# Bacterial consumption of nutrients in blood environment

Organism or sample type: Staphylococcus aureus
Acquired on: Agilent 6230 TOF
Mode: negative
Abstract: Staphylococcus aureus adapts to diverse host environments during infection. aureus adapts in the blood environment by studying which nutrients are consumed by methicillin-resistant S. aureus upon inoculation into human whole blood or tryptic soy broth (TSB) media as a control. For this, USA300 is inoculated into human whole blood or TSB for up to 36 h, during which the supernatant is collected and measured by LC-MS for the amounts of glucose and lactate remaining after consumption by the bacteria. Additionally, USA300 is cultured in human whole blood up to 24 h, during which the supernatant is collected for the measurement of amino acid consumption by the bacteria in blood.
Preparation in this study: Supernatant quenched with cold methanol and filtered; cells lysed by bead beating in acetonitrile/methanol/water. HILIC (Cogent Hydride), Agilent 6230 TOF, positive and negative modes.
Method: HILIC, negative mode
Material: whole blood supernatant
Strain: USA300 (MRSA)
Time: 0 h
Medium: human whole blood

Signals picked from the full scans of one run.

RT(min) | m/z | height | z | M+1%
1.48 | 171.831 | 1.9e5 | - | -
1.48 | 173.830 | 1.6e5 | - | -
1.53 | 277.094 | 3.2e5 | 1 | 17
1.53 | 241.117 | 9.2e4 | - | -
1.53 | 376.162 | 8.2e4 | - | -
1.54 | 128.034 | 2.1e6 | 1 | 7
1.54 | 164.010 | 1.9e6 | - | -
1.54 | 134.875 | 8.3e5 | - | -
1.54 | 132.867 | 7.4e5 | - | -
1.54 | 166.008 | 6.5e5 | - | -
1.54 | 257.076 | 6.5e5 | 1 | 13
1.54 | 167.019 | 5.3e5 | 1 | 9
1.54 | 202.997 | 2.2e5 | 1 | 9
1.54 | 296.062 | 1.7e5 | - | -
1.54 | 357.032 | 8.4e4 | - | -
1.54 | 370.159 | 7.6e4 | - | -
1.54 | 242.029 | 7.4e4 | - | -
1.54 | 303.056 | 6.6e4 | 1 | 14
1.54 | 288.875 | 4.6e4 | - | -
1.54 | 290.872 | 4.2e4 | - | -
1.56 | 146.043 | 8.3e4 | - | -
1.56 | 295.052 | 7.4e4 | - | -
1.56 | 356.144 | 7.2e4 | - | -
1.56 | 226.016 | 7.0e4 | - | -
1.56 | 182.022 | 4.7e4 | - | -
1.58 | 263.079 | 5.7e5 | 1 | 14
1.58 | 167.835 | 8.2e4 | - | -
1.58 | 455.212 | 4.7e4 | - | -
1.59 | 80.974 | 9.7e6 | - | -
1.59 | 82.971 | 3.5e6 | - | -
1.59 | 199.070 | 1.8e5 | - | -
1.59 | 169.832 | 1.2e5 | - | -
1.59 | 160.840 | 1.1e5 | - | -
1.59 | 162.837 | 1.0e5 | - | -
1.59 | 427.181 | 8.4e4 | - | -
1.59 | 362.146 | 6.6e4 | - | -
1.59 | 185.021 | 5.8e4 | - | -
1.59 | 407.164 | 5.5e4 | - | -
1.59 | 290.094 | 4.7e4 | - | -
1.61 | 61.988 | 4.3e6 | - | -
